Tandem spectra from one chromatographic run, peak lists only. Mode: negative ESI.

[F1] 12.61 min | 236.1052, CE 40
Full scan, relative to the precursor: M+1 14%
236.105 : 999 / 177.091 : 351 / 192.115 : 272 / 59.013 : 139 /
79.956 : 104 / 215.926 : 68 / 165.093 : 60 / 50.921 : 56 /
223.792 : 50 / 79.967 : 45

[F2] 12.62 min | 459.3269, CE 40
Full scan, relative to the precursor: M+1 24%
459.326 : 999 / 301.791 : 118 / 123.722 : 68 / 107.449 : 65 /
84.870 : 64 / 54.325 : 61 / 78.731 : 60 / 104.261 : 56 /
95.504 : 55

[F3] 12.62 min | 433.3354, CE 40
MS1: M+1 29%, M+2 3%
59.013 : 999

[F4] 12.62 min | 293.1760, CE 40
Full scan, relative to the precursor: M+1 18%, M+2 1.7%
221.154 : 999 / 236.105 : 693 / 220.146 : 545 / 293.177 : 453 /
193.159 : 296 / 96.959 : 193 / 192.115 : 174 / 136.088 : 138 /
249.185 : 93 / 79.956 : 73 / 205.123 : 68 / 177.091 : 64 /
71.013 : 59

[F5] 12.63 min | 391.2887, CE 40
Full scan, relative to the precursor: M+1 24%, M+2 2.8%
59.013 : 999

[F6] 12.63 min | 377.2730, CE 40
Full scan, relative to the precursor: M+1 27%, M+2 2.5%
115.920 : 999 / 301.802 : 496 / 140.827 : 282 / 158.975 : 275

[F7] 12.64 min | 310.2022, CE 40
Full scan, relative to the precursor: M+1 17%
98.024 : 999 / 266.213 : 173 / 248.202 : 111 / 310.206 : 103 /
301.805 : 103 / 96.959 : 59 / 70.029 : 57 / 117.976 : 53 /
56.950 : 38

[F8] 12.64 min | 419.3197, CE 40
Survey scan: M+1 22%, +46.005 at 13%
301.800 : 999 / 59.013 : 929 / 215.993 : 520 / 127.974 : 328

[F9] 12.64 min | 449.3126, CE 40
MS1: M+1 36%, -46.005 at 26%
301.795 : 999 / 216.276 : 428 / 129.110 : 422 / 200.022 : 391 /
52.067 : 326

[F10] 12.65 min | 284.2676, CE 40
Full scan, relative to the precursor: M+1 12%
284.268 : 999 / 81.035 : 22 / 111.934 : 19 / 94.966 : 18 /
177.153 : 17

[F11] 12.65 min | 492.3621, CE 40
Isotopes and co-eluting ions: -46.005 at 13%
301.807 : 999 / 77.773 : 683 / 232.584 : 681 / 206.940 : 668 /
144.916 : 650

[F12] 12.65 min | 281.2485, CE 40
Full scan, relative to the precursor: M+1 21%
281.248 : 999 / 281.177 : 7

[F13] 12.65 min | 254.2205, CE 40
254.221 : 999 / 79.878 : 72 / 58.044 : 70 / 120.843 : 70

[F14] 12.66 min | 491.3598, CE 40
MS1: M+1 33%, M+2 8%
121.313 : 999 / 324.636 : 990 / 146.560 : 954 / 301.778 : 952 /
73.676 : 918 / 64.106 : 906 / 60.756 : 885 / 386.893 : 876 /
67.857 : 837 / 142.065 : 785 / 56.604 : 756

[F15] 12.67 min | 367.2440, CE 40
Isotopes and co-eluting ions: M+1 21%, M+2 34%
301.785 : 999 / 131.841 : 511 / 174.957 : 490

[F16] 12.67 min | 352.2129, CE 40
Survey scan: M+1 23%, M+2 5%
266.212 : 999 / 59.013 : 854 / 221.154 : 744 / 193.159 : 633 /
98.024 : 618 / 235.121 : 592 / 99.080 : 574 / 301.795 : 440 /
224.767 : 348 / 209.772 : 324 / 90.000 : 321 / 128.831 : 319 /
181.014 : 294 / 106.905 : 282 / 81.989 : 281 / 97.880 : 277

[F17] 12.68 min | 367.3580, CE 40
367.357 : 999 / 301.793 : 115 / 336.028 : 90 / 256.106 : 71 /
203.073 : 65 / 65.890 : 63 / 57.014 : 62 / 99.008 : 61 /
96.894 : 60 / 109.131 : 58

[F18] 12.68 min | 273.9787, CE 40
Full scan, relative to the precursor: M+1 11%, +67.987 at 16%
59.013 : 999 / 203.972 : 457 / 158.938 : 255 / 229.988 : 218 /
116.927 : 161 / 217.111 : 156 / 99.925 : 81 / 115.919 : 64 /
228.978 : 52

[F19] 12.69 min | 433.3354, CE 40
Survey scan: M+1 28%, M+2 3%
59.012 : 999

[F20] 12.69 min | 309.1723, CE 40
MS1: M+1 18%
309.174 : 999 / 96.959 : 501 / 179.107 : 199 / 301.784 : 181

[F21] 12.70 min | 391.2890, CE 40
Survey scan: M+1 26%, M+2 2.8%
59.012 : 999

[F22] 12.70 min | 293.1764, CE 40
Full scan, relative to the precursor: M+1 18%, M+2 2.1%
221.154 : 999 / 236.105 : 707 / 220.146 : 515 / 193.159 : 361 /
293.176 : 311 / 192.115 : 192 / 136.088 : 152 / 249.185 : 125 /
205.122 : 80 / 71.013 : 67 / 177.091 : 66 / 96.959 : 59 /
221.129 : 32 / 79.956 : 31

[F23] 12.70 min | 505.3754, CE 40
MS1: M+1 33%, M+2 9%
59.013 : 999 / 445.353 : 98 / 301.789 : 87 / 386.785 : 50 /
369.240 : 48 / 188.888 : 45 / 80.023 : 43 / 265.327 : 38 /
94.092 : 38

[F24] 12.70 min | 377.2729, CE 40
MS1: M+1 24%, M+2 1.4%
115.919 : 999 / 158.974 : 304 / 301.780 : 253 / 183.158 : 179 /
89.927 : 172

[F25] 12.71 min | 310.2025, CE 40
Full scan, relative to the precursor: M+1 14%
98.024 : 999 / 301.796 : 178 / 266.213 : 137 / 248.201 : 130 /
95.856 : 97 / 115.920 : 92 / 292.192 : 90 / 110.994 : 76

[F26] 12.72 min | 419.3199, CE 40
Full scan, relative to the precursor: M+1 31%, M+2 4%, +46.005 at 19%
59.013 : 999 / 301.791 : 802 / 268.085 : 464 / 113.041 : 441 /
136.119 : 418 / 50.921 : 377 / 179.812 : 375

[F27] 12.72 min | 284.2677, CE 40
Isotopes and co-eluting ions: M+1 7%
284.267 : 999 / 282.692 : 46 / 229.950 : 45 / 158.917 : 44 /
142.863 : 44

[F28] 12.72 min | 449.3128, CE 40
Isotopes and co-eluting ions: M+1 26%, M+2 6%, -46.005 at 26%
301.800 : 999 / 103.361 : 548 / 407.298 : 538 / 320.475 : 531 /
80.198 : 490 / 140.037 : 457 / 101.746 : 440 / 68.614 : 431 /
63.170 : 429

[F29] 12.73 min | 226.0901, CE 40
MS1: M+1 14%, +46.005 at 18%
184.043 : 999 / 166.032 : 234 / 60.974 : 199 / 57.033 : 98 /
76.969 : 54 / 156.012 : 38 / 182.028 : 36 / 226.090 : 33 /
164.017 : 33

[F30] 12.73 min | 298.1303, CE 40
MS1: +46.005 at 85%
184.043 : 999 / 60.974 : 347 / 166.032 : 145 / 298.129 : 101 /
164.017 : 43 / 182.027 : 38 / 148.022 : 31

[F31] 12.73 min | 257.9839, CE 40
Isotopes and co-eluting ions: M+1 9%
59.013 : 999 / 184.042 : 463 / 257.983 : 368 / 238.841 : 365 /
211.025 : 346 / 153.876 : 280 / 68.053 : 279 / 127.093 : 273

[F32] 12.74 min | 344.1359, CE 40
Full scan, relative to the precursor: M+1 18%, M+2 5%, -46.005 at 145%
184.043 : 999 / 301.801 : 805 / 150.040 : 795 / 230.991 : 730 /
200.213 : 729 / 204.202 : 679

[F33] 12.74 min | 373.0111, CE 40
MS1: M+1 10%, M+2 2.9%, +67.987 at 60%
127.000 : 999 / 59.012 : 803 / 141.016 : 712 / 209.005 : 84

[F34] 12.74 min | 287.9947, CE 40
59.013 : 999 / 227.973 : 79 / 203.972 : 66 / 158.938 : 46 /
287.993 : 36

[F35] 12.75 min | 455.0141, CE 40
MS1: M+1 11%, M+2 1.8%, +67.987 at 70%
59.012 : 999 / 127.000 : 983 / 141.016 : 911 / 209.004 : 151 /
291.008 : 96 / 283.871 : 55 / 97.006 : 54 / 354.224 : 51 /
152.030 : 49 / 57.031 : 48

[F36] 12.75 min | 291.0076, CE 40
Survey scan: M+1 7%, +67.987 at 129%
59.012 : 999 / 127.000 : 822 / 141.016 : 343 / 61.987 : 48 /
158.821 : 33

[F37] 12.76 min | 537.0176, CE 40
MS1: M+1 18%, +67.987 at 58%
59.013 : 999 / 127.000 : 953 / 141.016 : 869 / 301.791 : 505 /
318.896 : 329 / 105.890 : 309 / 77.907 : 288 / 248.793 : 281

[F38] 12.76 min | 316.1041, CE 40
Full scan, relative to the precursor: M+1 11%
59.013 : 999 / 184.043 : 508 / 138.821 : 292 / 175.188 : 287 /
249.269 : 255 / 62.037 : 229 / 61.947 : 227

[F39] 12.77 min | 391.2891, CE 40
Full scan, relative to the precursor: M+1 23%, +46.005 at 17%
59.013 : 999 / 53.130 : 57 / 50.604 : 51

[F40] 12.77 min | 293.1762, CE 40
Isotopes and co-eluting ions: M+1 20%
221.155 : 999 / 193.160 : 680 / 236.106 : 626 / 220.147 : 604 /
293.176 : 438 / 192.115 : 263 / 136.088 : 211 / 71.012 : 203 /
54.086 : 183 / 91.926 : 169 / 132.025 : 168 / 245.841 : 166 /
89.064 : 161

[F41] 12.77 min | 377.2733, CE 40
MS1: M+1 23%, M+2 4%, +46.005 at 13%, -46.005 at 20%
301.787 : 999 / 300.298 : 292 / 69.898 : 288 / 88.904 : 283

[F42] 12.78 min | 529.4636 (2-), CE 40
529.462 : 999 / 301.809 : 117 / 301.776 : 109 / 550.310 : 95 /
365.676 : 93 / 617.492 : 92 / 333.382 : 90 / 95.848 : 87 /
107.458 : 86 / 701.725 : 85 / 315.529 : 85 / 218.137 : 84 /
511.918 : 82 / 549.407 : 82 / 322.407 : 80 / 383.403 : 76

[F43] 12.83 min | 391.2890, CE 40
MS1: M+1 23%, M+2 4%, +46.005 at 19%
59.012 : 999 / 301.791 : 217 / 103.218 : 92 / 107.790 : 90 /
56.651 : 90 / 54.432 : 89 / 81.315 : 87

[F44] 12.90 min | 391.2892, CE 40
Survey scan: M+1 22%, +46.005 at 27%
59.012 : 999 / 301.776 : 189 / 301.809 : 187 / 111.042 : 157 /
264.297 : 119 / 81.937 : 111

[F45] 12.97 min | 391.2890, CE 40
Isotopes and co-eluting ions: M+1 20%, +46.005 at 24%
59.012 : 999 / 301.783 : 167 / 276.750 : 102 / 196.771 : 102 /
267.029 : 87 / 62.908 : 78

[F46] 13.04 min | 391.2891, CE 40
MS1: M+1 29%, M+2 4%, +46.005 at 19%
59.013 : 999 / 301.775 : 244 / 80.333 : 141 / 127.440 : 128 /
63.902 : 114

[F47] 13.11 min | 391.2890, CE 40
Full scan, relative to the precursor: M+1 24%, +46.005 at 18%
59.013 : 999 / 301.794 : 178 / 102.645 : 100 / 72.424 : 94 /
85.530 : 91 / 62.637 : 91 / 74.993 : 88 / 137.260 : 83

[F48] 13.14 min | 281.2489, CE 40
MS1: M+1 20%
281.249 : 999 / 281.142 : 8 / 281.325 : 8

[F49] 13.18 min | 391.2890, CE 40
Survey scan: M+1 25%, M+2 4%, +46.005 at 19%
59.013 : 999 / 301.783 : 205 / 321.849 : 109 / 140.150 : 90

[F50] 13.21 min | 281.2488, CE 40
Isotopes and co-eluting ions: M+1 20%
281.248 : 999 / 281.154 : 7

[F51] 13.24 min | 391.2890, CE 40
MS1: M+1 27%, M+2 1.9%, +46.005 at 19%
59.013 : 999 / 301.798 : 130 / 69.046 : 91 / 225.782 : 83 /
201.125 : 80

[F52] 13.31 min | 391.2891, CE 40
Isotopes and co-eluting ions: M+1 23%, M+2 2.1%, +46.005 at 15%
59.013 : 999 / 301.790 : 180 / 107.770 : 90 / 111.231 : 87 /
163.515 : 84 / 62.868 : 82 / 115.529 : 77 / 85.846 : 75

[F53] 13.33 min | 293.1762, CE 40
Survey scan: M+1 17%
221.154 : 999 / 236.105 : 831 / 193.160 : 715 / 293.177 : 542 /
220.147 : 521 / 249.186 : 361 / 136.089 : 324 / 274.881 : 264 /
192.115 : 256 / 205.123 : 161 / 96.959 : 147 / 109.988 : 101

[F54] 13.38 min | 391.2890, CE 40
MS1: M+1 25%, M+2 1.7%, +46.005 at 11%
59.012 : 999 / 301.802 : 202 / 53.066 : 101 / 221.790 : 99 /
140.946 : 96 / 176.865 : 94

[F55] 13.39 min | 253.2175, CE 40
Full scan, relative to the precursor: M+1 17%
253.217 : 999 / 133.869 : 15

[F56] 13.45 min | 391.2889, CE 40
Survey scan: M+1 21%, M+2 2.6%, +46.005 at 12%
59.013 : 999 / 301.782 : 203 / 329.887 : 86 / 57.047 : 81 /
204.826 : 77

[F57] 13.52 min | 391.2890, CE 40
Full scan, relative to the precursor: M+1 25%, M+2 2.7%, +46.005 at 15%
59.013 : 999 / 301.784 : 158 / 312.953 : 77 / 52.957 : 74 /
278.070 : 69

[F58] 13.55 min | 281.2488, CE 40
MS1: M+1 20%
281.248 : 999 / 70.311 : 13

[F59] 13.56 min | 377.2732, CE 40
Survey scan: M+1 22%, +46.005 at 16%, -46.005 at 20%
301.784 : 999 / 96.514 : 493 / 99.169 : 480 / 187.324 : 457 /
147.737 : 453 / 80.358 : 444 / 65.374 : 441 / 65.227 : 420

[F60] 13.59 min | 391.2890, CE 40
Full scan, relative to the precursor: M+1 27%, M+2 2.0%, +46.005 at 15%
59.013 : 999 / 301.789 : 146 / 150.056 : 68 / 301.279 : 68 /
276.851 : 61

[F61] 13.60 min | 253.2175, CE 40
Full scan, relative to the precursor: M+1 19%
253.217 : 999 / 191.130 : 16

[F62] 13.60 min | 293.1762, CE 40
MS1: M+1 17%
221.154 : 999 / 293.176 : 649 / 193.159 : 616 / 236.104 : 583 /
220.147 : 416 / 136.088 : 412 / 249.186 : 334 / 96.959 : 224 /
274.882 : 165 / 192.116 : 161 / 290.733 : 113 / 90.891 : 85

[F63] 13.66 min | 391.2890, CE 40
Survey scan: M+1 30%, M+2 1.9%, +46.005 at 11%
59.013 : 999 / 301.791 : 155 / 303.868 : 82 / 330.935 : 80 /
293.790 : 75 / 223.097 : 70 / 79.884 : 64

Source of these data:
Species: Homo sapiens; Rickettsia parkeri
Instrument: Thermo Q Exactive HF hybrid Orbitrap
Preparation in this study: Cells washed in PBS, scraped, extracted in ice-cold methanol with internal lipid standards; HILIC metabolomics and lipidomics on Q Exactive HF, positive and negative mode separately, full MS-ddMS2.
Strain: A549
Material: A549 cells
Treatment: Rickettsia parkeri infection
Time: 4 days
Title: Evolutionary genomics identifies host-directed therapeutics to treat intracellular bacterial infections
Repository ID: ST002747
